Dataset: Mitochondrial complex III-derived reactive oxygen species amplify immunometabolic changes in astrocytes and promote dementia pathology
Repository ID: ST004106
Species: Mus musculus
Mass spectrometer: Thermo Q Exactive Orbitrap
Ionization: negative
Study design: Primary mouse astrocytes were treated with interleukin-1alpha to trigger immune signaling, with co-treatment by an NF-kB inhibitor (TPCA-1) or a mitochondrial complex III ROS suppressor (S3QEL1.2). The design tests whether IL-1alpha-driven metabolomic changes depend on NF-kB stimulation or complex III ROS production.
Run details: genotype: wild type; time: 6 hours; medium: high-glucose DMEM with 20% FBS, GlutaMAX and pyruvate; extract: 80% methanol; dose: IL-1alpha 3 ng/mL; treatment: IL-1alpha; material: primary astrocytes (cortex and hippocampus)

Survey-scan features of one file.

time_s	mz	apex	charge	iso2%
872	148.040	2.8e4	-	-
872	130.039	2.7e4	-	-
874	252.914	1.6e5	-	-
874	404.043	3.5e4	-	-
874	256.900	3.1e4	-	-
874	162.031	3.1e4	-	-
874	136.015	3.0e4	-	-
874	579.944	2.6e4	-	-
875	216.918	3.3e5	-	-
875	254.904	2.9e5	-	-
875	336.877	5.6e4	-	-
875	260.953	3.9e4	-	-
875	434.842	3.3e4	-	-
875	217.948	3.2e4	-	-
875	298.953	2.9e4	-	-
875	352.850	2.7e4	-	-
876	270.925	1.8e5	-	-
876	272.914	1.8e5	-	-
876	298.909	4.6e4	-	-
876	352.958	4.0e4	-	-
876	134.025	2.9e4	-	-
876	166.014	2.5e4	-	-
876	230.997	2.4e4	-	-
877	138.971	3.6e5	-	-
877	200.986	2.5e5	-	-
877	359.002	7.2e4	-	-
877	269.458	5.4e4	-	-
877	238.901	4.0e4	-	-
877	132.086	3.1e4	-	-
877	354.061	2.6e4	-	-
879	348.902	5.0e4	-	-
879	135.031	4.8e4	-	-
879	171.041	2.6e4	-	-
879	131.091	2.5e4	-	-
879	140.966	2.4e4	-	-
880	282.479	2.3e5	2	-
880	699.899	8.0e4	-	-
880	254.991	5.5e4	-	-
880	252.468	5.1e4	-	-
880	274.472	4.7e4	-	-
880	721.881	3.9e4	-	-
881	402.010	1.3e5	-	-
881	579.953	4.0e4	-	-
881	185.118	2.7e4	-	-
881	262.093	2.5e4	-	-
882	300.458	1.9e5	2	-
882	601.922	1.3e5	-	-
882	585.949	7.0e4	-	-
882	190.949	6.9e4	-	-
882	623.905	6.5e4	-	-
882	260.474	5.6e4	-	-
882	191.003	4.8e4	-	-
882	503.959	3.8e4	-	-
882	377.012	3.3e4	-	-
882	191.045	2.7e4	-	-
884	363.035	5.1e4	-	-
884	312.942	4.1e4	-	-
884	296.982	2.9e4	-	-
884	374.959	2.6e4	-	-
884	140.011	2.6e4	-	-
885	372.970	2.6e5	-	-
885	293.997	1.7e5	-	-
885	184.954	8.9e4	-	-
885	135.020	3.2e4	-	-
886	290.945	8.6e4	-	-
886	371.974	7.4e4	-	-
886	290.967	5.2e4	-	-
886	161.035	3.4e4	-	-
886	296.990	3.1e4	-	-
886	133.041	2.8e4	-	-
888	171.066	7.8e4	-	-
888	330.952	3.9e4	-	-
888	229.020	3.3e4	-	-
888	110.036	2.7e4	-	-
889	202.026	3.4e5	-	-
889	310.966	1.9e5	1	16
889	332.948	1.1e5	-	-
889	408.942	1.0e5	-	-
889	450.948	3.2e4	-	-
889	392.956	3.1e4	-	-
889	355.000	2.4e4	-	-
890	191.027	2.5e5	-	-
890	310.978	1.1e5	-	-
890	213.001	6.2e4	-	-
890	430.924	6.0e4	-	-
890	217.016	5.7e4	-	-
890	114.936	5.1e4	-	-
890	408.955	4.5e4	-	-
890	373.971	4.0e4	-	-
890	510.845	3.0e4	-	-
890	452.906	2.5e4	-	-
890	528.901	2.5e4	-	-
890	198.959	2.5e4	-	-
891	85.029	2.9e5	-	-
891	191.031	1.3e5	-	-
891	191.005	6.8e4	-	-
891	295.993	5.7e4	-	-
891	506.919	4.5e4	-	-
891	204.026	3.5e4	-	-
891	200.056	2.9e4	-	-
